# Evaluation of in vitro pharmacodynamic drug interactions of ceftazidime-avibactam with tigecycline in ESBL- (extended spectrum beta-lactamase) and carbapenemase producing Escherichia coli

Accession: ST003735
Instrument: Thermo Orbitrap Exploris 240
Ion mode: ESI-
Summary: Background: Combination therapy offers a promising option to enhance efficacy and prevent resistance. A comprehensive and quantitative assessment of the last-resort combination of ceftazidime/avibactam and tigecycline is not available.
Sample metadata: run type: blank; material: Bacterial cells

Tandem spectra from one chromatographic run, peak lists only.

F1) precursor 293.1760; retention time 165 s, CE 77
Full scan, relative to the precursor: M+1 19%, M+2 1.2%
strong (>30%): 220.147 221.155 236.106
medium (5-30%): 71.014 192.115 236.134 274.882
weak (<5%): 96.960 193.161 293.178

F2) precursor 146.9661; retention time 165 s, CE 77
strong (>30%): 61.988
weak (<5%): 45.994

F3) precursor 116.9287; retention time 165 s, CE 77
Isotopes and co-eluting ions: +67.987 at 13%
strong (>30%): 99.926 116.929
medium (5-30%): 50.220 78.367 78.402

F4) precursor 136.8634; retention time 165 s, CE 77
strong (>30%): 136.863
medium (5-30%): 72.906

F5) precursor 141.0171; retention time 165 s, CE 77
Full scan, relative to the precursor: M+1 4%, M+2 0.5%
strong (>30%): 59.014

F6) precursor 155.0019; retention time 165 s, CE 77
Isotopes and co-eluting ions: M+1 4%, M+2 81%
strong (>30%): 43.014

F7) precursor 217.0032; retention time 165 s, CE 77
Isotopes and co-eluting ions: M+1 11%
strong (>30%): 59.014 174.993
medium (5-30%): 128.763 139.494 142.534

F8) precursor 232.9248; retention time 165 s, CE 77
strong (>30%): 214.914 232.926
medium (5-30%): 52.972 108.857 154.948

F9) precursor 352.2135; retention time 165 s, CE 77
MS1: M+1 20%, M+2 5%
strong (>30%): 128.147 128.162 154.059 292.753

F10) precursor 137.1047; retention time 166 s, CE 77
strong (>30%): 137.105
medium (5-30%): 41.999

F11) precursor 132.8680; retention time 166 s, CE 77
strong (>30%): 132.868
weak (<5%): 58.750 58.859 59.433 100.366

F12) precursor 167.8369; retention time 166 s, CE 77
strong (>30%): 132.868
medium (5-30%): 44.046 77.031 167.836

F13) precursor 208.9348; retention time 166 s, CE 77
strong (>30%): 47.206 87.717 91.151

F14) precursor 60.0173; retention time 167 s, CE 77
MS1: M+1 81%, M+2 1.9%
strong (>30%): 60.017

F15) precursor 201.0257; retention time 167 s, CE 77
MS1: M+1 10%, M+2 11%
strong (>30%): 59.014
medium (5-30%): 48.539 73.022 74.848 82.764 84.128 90.627 90.689 125.911 142.548

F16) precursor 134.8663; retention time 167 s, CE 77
strong (>30%): 134.866
weak (<5%): 116.842

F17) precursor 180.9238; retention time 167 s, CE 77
strong (>30%): 83.025
medium (5-30%): 43.912 46.127 65.413 78.690

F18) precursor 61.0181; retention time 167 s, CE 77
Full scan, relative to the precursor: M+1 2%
strong (>30%): 61.018

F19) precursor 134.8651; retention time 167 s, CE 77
strong (>30%): 134.866
weak (<5%): 41.020 49.015 99.926 121.060

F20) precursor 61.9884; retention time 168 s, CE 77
strong (>30%): 61.988
medium (5-30%): 45.994

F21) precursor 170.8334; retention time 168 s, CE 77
strong (>30%): 63.091 130.058 170.834

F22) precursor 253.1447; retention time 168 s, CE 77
strong (>30%): 209.155 248.659

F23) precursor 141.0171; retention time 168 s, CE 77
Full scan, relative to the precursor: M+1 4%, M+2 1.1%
strong (>30%): 59.014

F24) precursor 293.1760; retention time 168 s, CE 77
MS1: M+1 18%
strong (>30%): 220.147 221.155 236.106
medium (5-30%): 71.014 192.116 221.182 274.884

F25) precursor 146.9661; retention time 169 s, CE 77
strong (>30%): 61.988
weak (<5%): 45.994

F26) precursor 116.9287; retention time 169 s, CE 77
strong (>30%): 99.926 116.929
medium (5-30%): 40.947 73.030

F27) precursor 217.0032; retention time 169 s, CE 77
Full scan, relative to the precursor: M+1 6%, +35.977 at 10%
strong (>30%): 59.014
medium (5-30%): 51.921 104.879 174.993 217.002

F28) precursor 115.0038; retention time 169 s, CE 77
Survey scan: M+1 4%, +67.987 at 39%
strong (>30%): 71.014

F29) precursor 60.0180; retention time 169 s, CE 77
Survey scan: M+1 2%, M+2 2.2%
strong (>30%): 60.017

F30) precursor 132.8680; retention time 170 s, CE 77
strong (>30%): 132.868
weak (<5%): 42.910 96.921 130.946

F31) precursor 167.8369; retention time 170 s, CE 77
strong (>30%): 132.868
medium (5-30%): 120.145 167.836

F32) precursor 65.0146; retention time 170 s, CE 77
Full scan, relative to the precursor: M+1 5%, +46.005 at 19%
strong (>30%): 65.015
weak (<5%): 54.185

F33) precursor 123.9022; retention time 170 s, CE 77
strong (>30%): 123.902
medium (5-30%): 44.715 51.825 80.534 83.608 88.174 116.399

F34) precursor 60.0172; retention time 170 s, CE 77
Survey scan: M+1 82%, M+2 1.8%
strong (>30%): 60.017

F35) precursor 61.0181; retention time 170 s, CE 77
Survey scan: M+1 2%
strong (>30%): 61.018

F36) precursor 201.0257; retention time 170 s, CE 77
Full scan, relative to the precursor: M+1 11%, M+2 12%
strong (>30%): 59.014
medium (5-30%): 59.049 63.078 68.071 74.912 122.921 126.896 131.104 144.011 182.233

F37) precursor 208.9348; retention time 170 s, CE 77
strong (>30%): 48.194 49.963 51.450 116.872 134.586 169.329

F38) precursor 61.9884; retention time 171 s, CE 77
strong (>30%): 61.988
medium (5-30%): 45.994

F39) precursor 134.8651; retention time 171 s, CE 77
strong (>30%): 134.866
weak (<5%): 56.175 58.366 87.710 109.807

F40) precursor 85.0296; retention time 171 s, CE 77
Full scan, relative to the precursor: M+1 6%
strong (>30%): 85.030

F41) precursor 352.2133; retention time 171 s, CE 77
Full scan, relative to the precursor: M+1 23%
strong (>30%): 80.821 86.133 96.850 130.195 221.154 280.545 303.106

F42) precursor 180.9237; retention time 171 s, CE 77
strong (>30%): 83.025
medium (5-30%): 49.940 63.980 66.257 102.685 107.725 130.210

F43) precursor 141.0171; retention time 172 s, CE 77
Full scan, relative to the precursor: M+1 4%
strong (>30%): 59.014

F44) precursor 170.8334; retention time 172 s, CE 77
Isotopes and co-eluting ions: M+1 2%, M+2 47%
strong (>30%): 70.687 94.355 170.834

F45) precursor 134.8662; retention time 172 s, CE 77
strong (>30%): 134.866
weak (<5%): 44.194 99.926

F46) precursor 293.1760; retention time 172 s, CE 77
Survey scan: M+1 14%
strong (>30%): 220.147 221.155 236.106
medium (5-30%): 71.014 192.115 236.134 274.882
weak (<5%): 91.110 193.161 293.179

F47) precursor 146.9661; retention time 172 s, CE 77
strong (>30%): 61.988
weak (<5%): 45.994

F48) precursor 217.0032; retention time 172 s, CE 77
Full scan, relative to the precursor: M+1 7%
strong (>30%): 59.014
medium (5-30%): 72.905 170.790 174.993

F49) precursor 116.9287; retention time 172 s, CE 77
strong (>30%): 99.926 116.929
medium (5-30%): 40.515 52.637 57.722 73.030 75.352

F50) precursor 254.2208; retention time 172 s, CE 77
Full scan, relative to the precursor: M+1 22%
strong (>30%): 219.153 235.006 254.222

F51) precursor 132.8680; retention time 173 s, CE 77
strong (>30%): 132.868
weak (<5%): 41.954 44.091 82.466 84.632

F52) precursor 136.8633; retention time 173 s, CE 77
strong (>30%): 136.863
medium (5-30%): 49.021 76.971

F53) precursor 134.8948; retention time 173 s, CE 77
strong (>30%): 134.894
medium (5-30%): 41.446 49.406 99.926

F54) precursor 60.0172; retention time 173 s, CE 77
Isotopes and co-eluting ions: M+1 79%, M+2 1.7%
strong (>30%): 60.017

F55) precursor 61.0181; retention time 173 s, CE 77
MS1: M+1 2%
strong (>30%): 61.018
weak (<5%): 56.919

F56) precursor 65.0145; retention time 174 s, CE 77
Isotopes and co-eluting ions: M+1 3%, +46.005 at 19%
strong (>30%): 65.015

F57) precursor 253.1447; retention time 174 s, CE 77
strong (>30%): 50.979 51.945 209.155

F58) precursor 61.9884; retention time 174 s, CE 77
strong (>30%): 61.988
medium (5-30%): 45.993

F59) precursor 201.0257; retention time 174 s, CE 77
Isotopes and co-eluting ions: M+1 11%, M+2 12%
strong (>30%): 59.014
medium (5-30%): 45.928 51.214 129.531 157.036

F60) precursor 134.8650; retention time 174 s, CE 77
strong (>30%): 134.865
weak (<5%): 49.549 52.190 53.096 88.585

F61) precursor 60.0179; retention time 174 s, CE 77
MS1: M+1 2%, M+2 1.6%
strong (>30%): 60.017

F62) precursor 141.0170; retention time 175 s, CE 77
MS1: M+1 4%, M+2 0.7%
strong (>30%): 59.014

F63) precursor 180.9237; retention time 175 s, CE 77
strong (>30%): 83.025 125.326
medium (5-30%): 44.354 59.603 71.082 77.526 85.221

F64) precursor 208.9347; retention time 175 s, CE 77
strong (>30%): 58.780 61.896 68.223 77.140 110.891

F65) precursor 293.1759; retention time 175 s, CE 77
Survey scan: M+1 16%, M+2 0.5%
strong (>30%): 220.147 221.155 236.106
medium (5-30%): 71.014 221.182 274.883
weak (<5%): 96.038 148.054 192.116 293.178

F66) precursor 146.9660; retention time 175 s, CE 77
strong (>30%): 61.988
weak (<5%): 45.994

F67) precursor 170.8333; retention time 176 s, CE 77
strong (>30%): 46.033 142.050 146.966 161.113 170.834

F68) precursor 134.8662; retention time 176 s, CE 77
strong (>30%): 134.866
weak (<5%): 99.926

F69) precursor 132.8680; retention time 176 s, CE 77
strong (>30%): 132.868
weak (<5%): 94.266 128.847

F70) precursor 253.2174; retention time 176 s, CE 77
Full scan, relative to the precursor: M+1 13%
strong (>30%): 253.217
medium (5-30%): 209.157

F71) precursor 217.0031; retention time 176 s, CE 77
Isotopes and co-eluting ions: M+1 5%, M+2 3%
strong (>30%): 59.014 174.993
medium (5-30%): 103.925 108.249

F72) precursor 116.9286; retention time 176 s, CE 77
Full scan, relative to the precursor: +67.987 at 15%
strong (>30%): 99.926 116.929
medium (5-30%): 43.432 73.030

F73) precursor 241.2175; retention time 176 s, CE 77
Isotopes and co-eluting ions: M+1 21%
strong (>30%): 241.218
medium (5-30%): 81.303

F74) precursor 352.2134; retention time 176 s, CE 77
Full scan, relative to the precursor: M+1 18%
strong (>30%): 59.168 91.646 108.759 167.413 268.221

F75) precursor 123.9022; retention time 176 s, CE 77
strong (>30%): 123.902
medium (5-30%): 43.349 53.118 61.919 68.284 92.182

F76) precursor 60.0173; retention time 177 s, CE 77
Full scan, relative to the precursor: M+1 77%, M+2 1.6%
strong (>30%): 60.017

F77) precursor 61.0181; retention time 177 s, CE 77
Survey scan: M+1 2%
strong (>30%): 61.018

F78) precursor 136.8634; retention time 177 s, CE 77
strong (>30%): 136.863
medium (5-30%): 51.408 58.175 83.482 120.757

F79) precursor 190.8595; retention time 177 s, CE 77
strong (>30%): 58.571 82.028 144.867
medium (5-30%): 47.464

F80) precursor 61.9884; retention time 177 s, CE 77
strong (>30%): 61.988
medium (5-30%): 45.994

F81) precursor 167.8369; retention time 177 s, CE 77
strong (>30%): 132.868
medium (5-30%): 41.594 62.840 70.123 71.192 156.943

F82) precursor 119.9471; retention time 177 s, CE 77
strong (>30%): 61.989
medium (5-30%): 43.088 44.654 73.422 83.479 95.277 98.193 102.583

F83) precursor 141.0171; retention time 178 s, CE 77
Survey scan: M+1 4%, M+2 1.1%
strong (>30%): 59.014

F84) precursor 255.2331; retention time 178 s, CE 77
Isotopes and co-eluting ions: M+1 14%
strong (>30%): 255.233
weak (<5%): 99.087

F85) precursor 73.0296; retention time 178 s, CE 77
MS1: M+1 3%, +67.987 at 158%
strong (>30%): 73.030
weak (<5%): 41.347

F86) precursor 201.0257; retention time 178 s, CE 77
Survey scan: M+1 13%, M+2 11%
strong (>30%): 59.014
medium (5-30%): 70.096 111.192 126.279 146.124 148.556 152.802 153.608 184.326

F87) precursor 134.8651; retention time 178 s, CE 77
strong (>30%): 134.866
weak (<5%): 51.974

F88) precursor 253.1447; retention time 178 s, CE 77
strong (>30%): 55.402 63.535 63.747 65.986 77.506 82.383 209.155

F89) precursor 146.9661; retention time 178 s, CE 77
strong (>30%): 61.988
weak (<5%): 45.994

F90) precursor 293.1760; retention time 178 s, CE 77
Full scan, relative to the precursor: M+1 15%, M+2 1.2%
strong (>30%): 220.147 221.155 236.106
medium (5-30%): 192.116 274.882
weak (<5%): 71.014 193.161 264.137

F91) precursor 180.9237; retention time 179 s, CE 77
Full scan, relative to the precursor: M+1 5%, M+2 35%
strong (>30%): 83.026
medium (5-30%): 72.031 131.018 154.917 180.923

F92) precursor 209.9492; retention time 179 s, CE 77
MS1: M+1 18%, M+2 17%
strong (>30%): 61.989
medium (5-30%): 81.769 93.742 102.324

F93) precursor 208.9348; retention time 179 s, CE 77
strong (>30%): 50.292 79.206 111.343 203.459

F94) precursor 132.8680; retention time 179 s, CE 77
strong (>30%): 132.868
weak (<5%): 44.667 63.689 129.365

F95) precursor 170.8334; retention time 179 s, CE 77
strong (>30%): 41.027 47.937 65.015 103.106 142.057 166.839 170.833

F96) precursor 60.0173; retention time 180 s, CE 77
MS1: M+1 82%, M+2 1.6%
strong (>30%): 60.017

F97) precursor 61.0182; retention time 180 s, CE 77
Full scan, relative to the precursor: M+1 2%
strong (>30%): 61.018

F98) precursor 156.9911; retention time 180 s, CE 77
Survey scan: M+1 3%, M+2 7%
strong (>30%): 59.014
medium (5-30%): 49.101 50.521 95.151 128.935

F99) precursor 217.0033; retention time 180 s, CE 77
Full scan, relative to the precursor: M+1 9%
strong (>30%): 59.014
medium (5-30%): 71.661 84.238 117.419 174.992 176.654 214.209

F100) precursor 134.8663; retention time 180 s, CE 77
strong (>30%): 134.866
weak (<5%): 56.937 99.926
